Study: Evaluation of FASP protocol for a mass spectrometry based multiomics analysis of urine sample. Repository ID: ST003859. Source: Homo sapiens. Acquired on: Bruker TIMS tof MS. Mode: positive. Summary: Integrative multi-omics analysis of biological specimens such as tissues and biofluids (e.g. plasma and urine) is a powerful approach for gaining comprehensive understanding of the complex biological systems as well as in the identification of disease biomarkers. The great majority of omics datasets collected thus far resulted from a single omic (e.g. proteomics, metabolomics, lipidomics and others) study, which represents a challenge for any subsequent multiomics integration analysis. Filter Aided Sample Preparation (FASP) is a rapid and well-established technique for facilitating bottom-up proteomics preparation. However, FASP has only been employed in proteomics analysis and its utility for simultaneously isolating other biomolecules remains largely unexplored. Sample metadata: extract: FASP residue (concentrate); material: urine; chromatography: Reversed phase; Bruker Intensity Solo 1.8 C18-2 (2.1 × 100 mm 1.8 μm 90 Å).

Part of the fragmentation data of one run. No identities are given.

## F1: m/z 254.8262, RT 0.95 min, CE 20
DOMINANT (40-100%): [40.9631 / 196.8665]
INTERMEDIATE (10-40%): [71.0860 / 71.9515 / 74.9306 / 80.9471 / 177.9574 / 214.2173 / 220.1112]
MINOR (0-10%): [59.8044]

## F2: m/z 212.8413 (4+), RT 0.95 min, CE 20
DOMINANT (40-100%): [40.9616]
INTERMEDIATE (10-40%): [41.7854 / 74.6833 / 268.5267 / 392.7102 / 464.9369 / 472.1392 / 483.2415 / 668.4207 / 732.5612]

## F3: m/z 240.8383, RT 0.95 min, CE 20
DOMINANT (40-100%): [40.9617 / 45.0337]
INTERMEDIATE (10-40%): [43.0168 / 80.9486 / 101.0273 / 136.9318 / 200.0771]
MINOR (0-10%): [138.0080]

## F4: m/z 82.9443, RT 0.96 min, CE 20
DOMINANT (40-100%): [55.0411 / 55.4911 / 56.0490]
INTERMEDIATE (10-40%): [55.2164 / 56.2478]

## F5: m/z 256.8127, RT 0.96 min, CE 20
DOMINANT (40-100%): [45.0333 / 112.8955 / 158.9349 / 164.9303 / 179.9883 / 196.8687]
INTERMEDIATE (10-40%): [84.9571 / 104.1058 / 136.9283 / 169.9604]

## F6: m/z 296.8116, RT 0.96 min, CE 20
DOMINANT (40-100%): [180.8941]
INTERMEDIATE (10-40%): [40.9606 / 98.9211 / 112.8952 / 196.8954]
MINOR (0-10%): [120.0014 / 164.9221 / 202.8820 / 204.9165 / 216.9038]

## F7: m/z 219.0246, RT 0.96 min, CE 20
DOMINANT (40-100%): [72.0804 / 84.9651]
INTERMEDIATE (10-40%): [40.0085 / 69.8288 / 125.6498]

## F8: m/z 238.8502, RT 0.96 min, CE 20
DOMINANT (40-100%): [40.9607 / 40.9868 / 41.0369 / 56.9660 / 76.9634 / 155.0279 / 180.8921 / 224.1012]
MINOR (0-10%): [101.0067 / 116.7573]

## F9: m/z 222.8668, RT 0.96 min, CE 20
DOMINANT (40-100%): [136.9316 / 164.9210 / 186.9158]
INTERMEDIATE (10-40%): [89.2736 / 90.2878 / 157.7504 / 164.8422]

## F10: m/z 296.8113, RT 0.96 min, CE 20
DOMINANT (40-100%): [112.8950 / 180.8938]
INTERMEDIATE (10-40%): [61.0385 / 96.9196 / 114.8917 / 120.0015 / 144.9847 / 164.9188 / 174.9757 / 175.9675]

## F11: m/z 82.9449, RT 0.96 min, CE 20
DOMINANT (40-100%): [41.0379 / 42.0331 / 56.0490]
INTERMEDIATE (10-40%): [55.0544]
MINOR (0-10%): [52.5447 / 73.8624 / 79.6503]

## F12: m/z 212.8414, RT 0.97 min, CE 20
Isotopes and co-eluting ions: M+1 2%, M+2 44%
DOMINANT (40-100%): [114.8935 / 145.0965]
INTERMEDIATE (10-40%): [82.2123 / 115.6019 / 130.0750 / 138.4848 / 181.7072]

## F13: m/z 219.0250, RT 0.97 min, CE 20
DOMINANT (40-100%): [40.9613 / 155.0300 / 214.9394]
INTERMEDIATE (10-40%): [134.7190 / 175.3194 / 187.0683]

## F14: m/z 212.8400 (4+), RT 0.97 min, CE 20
DOMINANT (40-100%): [40.9605 / 138.0878]
INTERMEDIATE (10-40%): [296.0508 / 310.6070 / 334.6328 / 434.6574 / 488.3130 / 707.2511]

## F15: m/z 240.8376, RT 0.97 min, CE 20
DOMINANT (40-100%): [56.9665 / 120.9519 / 120.9815 / 127.1232 / 157.9732 / 180.9030 / 181.0619 / 205.0035]
INTERMEDIATE (10-40%): [89.2425 / 184.6096]

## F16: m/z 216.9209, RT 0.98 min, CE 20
DOMINANT (40-100%): [40.9594 / 200.1970]
INTERMEDIATE (10-40%): [73.2881]

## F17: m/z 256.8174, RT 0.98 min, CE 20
DOMINANT (40-100%): [41.4955 / 45.0334 / 80.9494 / 82.9446 / 96.9194 / 136.9300 / 216.8651]
INTERMEDIATE (10-40%): [41.6535 / 48.8599 / 200.0376]

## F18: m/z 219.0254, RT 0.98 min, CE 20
DOMINANT (40-100%): [40.9624]
INTERMEDIATE (10-40%): [186.4110]

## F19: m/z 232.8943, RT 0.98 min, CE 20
DOMINANT (40-100%): [79.9339 / 87.0088 / 115.6661 / 122.0536 / 136.6487]

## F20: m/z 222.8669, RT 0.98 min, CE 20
DOMINANT (40-100%): [56.9629 / 96.9212 / 164.9269 / 195.1282]
INTERMEDIATE (10-40%): [60.0977 / 118.6688]

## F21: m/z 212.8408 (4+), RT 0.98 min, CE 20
DOMINANT (40-100%): [46.9853]
INTERMEDIATE (10-40%): [45.4912 / 53.1571 / 86.2247 / 92.7264 / 141.9164 / 186.8533 / 339.5211 / 366.9406 / 566.1249]

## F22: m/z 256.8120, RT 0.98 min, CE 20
DOMINANT (40-100%): [40.9610 / 80.9474 / 112.8955 / 136.9285]
INTERMEDIATE (10-40%): [82.9442 / 98.9840 / 142.9480]
MINOR (0-10%): [180.9030 / 204.2745 / 218.5022]

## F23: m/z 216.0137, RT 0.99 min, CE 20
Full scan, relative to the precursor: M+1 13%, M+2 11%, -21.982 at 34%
DOMINANT (40-100%): [56.0488 / 194.9504]
INTERMEDIATE (10-40%): [122.4046 / 169.2584 / 179.9740 / 193.4286]

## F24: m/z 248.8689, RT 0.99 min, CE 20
DOMINANT (40-100%): [40.9609 / 40.9693 / 129.0135 / 132.9737 / 147.0240]
INTERMEDIATE (10-40%): [74.9317 / 114.8917 / 161.0502 / 180.9028 / 188.9089]

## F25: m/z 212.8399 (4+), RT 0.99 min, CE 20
DOMINANT (40-100%): [146.0695]
INTERMEDIATE (10-40%): [42.9311 / 150.1146 / 229.4509 / 234.0496 / 549.5836 / 553.0786 / 737.5895 / 778.6984]

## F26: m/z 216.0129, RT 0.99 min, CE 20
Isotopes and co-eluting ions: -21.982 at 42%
DOMINANT (40-100%): [68.9792 / 98.9178]
INTERMEDIATE (10-40%): [108.2237 / 126.7127]

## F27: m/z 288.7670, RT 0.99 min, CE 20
DOMINANT (40-100%): [40.9615 / 43.0548 / 112.8939 / 184.0576 / 273.0815]
INTERMEDIATE (10-40%): [114.8920 / 164.9192 / 191.0363 / 196.8777 / 230.0341]

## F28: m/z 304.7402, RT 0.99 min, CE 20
DOMINANT (40-100%): [80.9475 / 112.8953 / 114.8924 / 180.8928]
INTERMEDIATE (10-40%): [82.9449 / 109.9652 / 137.9689 / 155.9803 / 243.9902 / 262.0240]

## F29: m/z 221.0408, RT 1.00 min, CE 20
DOMINANT (40-100%): [40.9614]
INTERMEDIATE (10-40%): [164.9226]
MINOR (0-10%): [76.7731 / 197.1515]

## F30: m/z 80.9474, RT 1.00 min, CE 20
DOMINANT (40-100%): [56.9638]

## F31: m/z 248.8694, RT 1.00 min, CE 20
DOMINANT (40-100%): [40.9605 / 60.0002 / 80.9444 / 108.0028 / 112.8976 / 129.0137 / 165.0325 / 212.8452]
INTERMEDIATE (10-40%): [83.2358 / 191.0360]

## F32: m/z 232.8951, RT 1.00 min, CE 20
DOMINANT (40-100%): [116.9965 / 135.0060 / 161.1280 / 164.9274 / 175.1177]
INTERMEDIATE (10-40%): [40.9599 / 168.6741]

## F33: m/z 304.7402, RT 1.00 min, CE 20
DOMINANT (40-100%): [112.8948 / 114.8910]
INTERMEDIATE (10-40%): [40.9613 / 108.9758 / 155.9790 / 167.0326 / 226.0477 / 239.0146 / 244.0567 / 262.9979]

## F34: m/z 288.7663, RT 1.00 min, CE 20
DOMINANT (40-100%): [112.8942 / 134.9619 / 152.9742 / 169.9812]
INTERMEDIATE (10-40%): [164.9168 / 186.9109 / 196.8778 / 214.0547 / 216.0140 / 222.8638]

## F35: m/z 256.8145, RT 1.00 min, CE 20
DOMINANT (40-100%): [40.9603 / 67.0531 / 80.9491 / 82.9461 / 118.9215 / 136.9279 / 200.0460]
INTERMEDIATE (10-40%): [81.1746 / 83.0219 / 198.8611]

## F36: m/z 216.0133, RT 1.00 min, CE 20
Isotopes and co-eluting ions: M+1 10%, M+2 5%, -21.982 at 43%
DOMINANT (40-100%): [40.9630 / 44.8669 / 47.3588 / 54.5527 / 86.4321 / 208.8874]

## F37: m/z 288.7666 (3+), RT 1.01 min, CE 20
DOMINANT (40-100%): [40.9612]
INTERMEDIATE (10-40%): [56.0496 / 56.9642 / 107.9880 / 112.8951 / 114.8915 / 164.9172 / 186.9095 / 196.8751 / 230.0249]

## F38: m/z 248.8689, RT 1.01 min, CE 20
DOMINANT (40-100%): [68.9832 / 85.0264 / 129.0137 / 143.0412 / 165.0352 / 189.0447 / 191.0387]
INTERMEDIATE (10-40%): [77.7041 / 78.8611 / 114.5632]

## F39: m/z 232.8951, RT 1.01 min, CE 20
DOMINANT (40-100%): [40.9615 / 80.9472 / 98.9184]
INTERMEDIATE (10-40%): [124.6564 / 181.1610 / 215.2225 / 223.3261]

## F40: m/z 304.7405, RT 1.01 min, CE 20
DOMINANT (40-100%): [62.9824 / 82.9434 / 110.9585 / 112.8959 / 114.8918 / 162.9952 / 181.0062 / 234.0114 / 263.0009 / 268.0996]

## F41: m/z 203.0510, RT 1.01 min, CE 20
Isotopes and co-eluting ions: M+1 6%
DOMINANT (40-100%): [40.9704 / 41.0388 / 56.0490 / 58.0637 / 71.9504 / 84.9566 / 128.0611 / 144.9892]
INTERMEDIATE (10-40%): [134.1414]

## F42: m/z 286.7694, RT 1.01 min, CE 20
DOMINANT (40-100%): [96.9181 / 112.8952 / 193.0998]
INTERMEDIATE (10-40%): [69.0327 / 130.0124 / 180.8984 / 182.9042 / 201.0007 / 211.0078 / 228.9750]

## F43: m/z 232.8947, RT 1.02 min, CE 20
DOMINANT (40-100%): [46.0644 / 72.0808 / 98.9169 / 188.9140]
INTERMEDIATE (10-40%): [80.0210 / 190.5149 / 224.7753]

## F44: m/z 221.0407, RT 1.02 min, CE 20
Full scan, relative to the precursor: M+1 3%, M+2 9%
DOMINANT (40-100%): [40.9625 / 41.0382]
INTERMEDIATE (10-40%): [43.3533 / 43.8817 / 85.3861 / 102.5670 / 140.1023 / 218.6997]

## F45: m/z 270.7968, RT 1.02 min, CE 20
DOMINANT (40-100%): [40.9616 / 122.0691 / 214.0539]
INTERMEDIATE (10-40%): [151.0445 / 164.9292 / 175.0568 / 175.9801 / 188.9668 / 205.0687 / 212.8452]

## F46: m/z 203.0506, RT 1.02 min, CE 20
DOMINANT (40-100%): [40.9695 / 42.0338 / 56.0490 / 58.0663 / 71.9512 / 84.9584]
INTERMEDIATE (10-40%): [56.9655 / 72.0798 / 72.4213 / 129.1387]

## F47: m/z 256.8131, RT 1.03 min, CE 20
DOMINANT (40-100%): [80.9474]
INTERMEDIATE (10-40%): [40.9611 / 80.9615 / 82.9450 / 83.0206 / 136.9608 / 159.0162 / 179.0262 / 196.9618 / 198.9871]

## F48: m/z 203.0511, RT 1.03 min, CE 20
DOMINANT (40-100%): [40.9700 / 44.0514 / 84.0804 / 84.9591 / 88.9975 / 112.1120]
INTERMEDIATE (10-40%): [58.0644 / 71.9527 / 113.1127 / 144.9907]

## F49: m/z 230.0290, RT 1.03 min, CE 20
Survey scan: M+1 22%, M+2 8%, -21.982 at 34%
DOMINANT (40-100%): [96.9200 / 124.0846]
INTERMEDIATE (10-40%): [44.9137 / 98.9949 / 122.8746]

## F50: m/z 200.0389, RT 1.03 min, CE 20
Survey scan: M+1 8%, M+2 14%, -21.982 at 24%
DOMINANT (40-100%): [44.0485 / 200.0391]
INTERMEDIATE (10-40%): [73.8489]

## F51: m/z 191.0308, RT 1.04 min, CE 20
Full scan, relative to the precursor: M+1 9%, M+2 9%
DOMINANT (40-100%): [41.9993 / 70.0284 / 87.0208 / 102.0236 / 103.0161]
INTERMEDIATE (10-40%): [56.9674 / 82.9436 / 174.9491]

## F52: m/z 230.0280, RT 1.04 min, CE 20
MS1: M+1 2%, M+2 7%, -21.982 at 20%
DOMINANT (40-100%): [44.0495]
INTERMEDIATE (10-40%): [118.0447 / 123.0593 / 198.1746]

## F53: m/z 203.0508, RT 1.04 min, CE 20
DOMINANT (40-100%): [43.0371 / 55.0543 / 56.9643 / 58.0658 / 59.0364 / 84.0802 / 112.1116]
INTERMEDIATE (10-40%): [40.9613 / 71.9504 / 84.9584]

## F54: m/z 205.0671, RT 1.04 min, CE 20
DOMINANT (40-100%): [60.0821 / 113.1161]
INTERMEDIATE (10-40%): [40.9696 / 42.0339 / 56.9645 / 58.0631 / 98.9870 / 110.0597 / 144.9904]
MINOR (0-10%): [66.1103]

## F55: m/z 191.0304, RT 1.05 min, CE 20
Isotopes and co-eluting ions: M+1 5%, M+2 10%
DOMINANT (40-100%): [56.0485 / 56.9642 / 60.0792 / 147.0510]

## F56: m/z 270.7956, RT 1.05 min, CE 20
DOMINANT (40-100%): [96.9213]
INTERMEDIATE (10-40%): [67.0428 / 95.0596 / 153.0714 / 164.9270 / 174.9160 / 211.0241 / 214.0574]
MINOR (0-10%): [63.1812 / 68.3812]

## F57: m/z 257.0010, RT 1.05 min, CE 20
DOMINANT (40-100%): [40.9618 / 61.0397 / 62.9806 / 69.0325 / 76.9276 / 80.9472 / 83.0192 / 112.8954 / 195.9997]
INTERMEDIATE (10-40%): [161.0603]

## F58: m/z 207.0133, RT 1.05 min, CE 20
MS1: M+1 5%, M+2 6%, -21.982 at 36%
DOMINANT (40-100%): [44.9639 / 105.9972]
INTERMEDIATE (10-40%): [56.1488 / 60.8053 / 108.6788 / 131.7583 / 158.0525 / 197.2795]

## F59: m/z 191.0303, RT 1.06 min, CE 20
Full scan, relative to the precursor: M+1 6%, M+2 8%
DOMINANT (40-100%): [46.0652 / 68.9636 / 84.0785 / 85.0835 / 85.9896]
INTERMEDIATE (10-40%): [147.0532 / 168.0030 / 179.0180]

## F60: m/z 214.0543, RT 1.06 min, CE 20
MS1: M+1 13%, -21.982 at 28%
DOMINANT (40-100%): [104.9378 / 214.0548]
INTERMEDIATE (10-40%): [67.1005 / 106.9034]
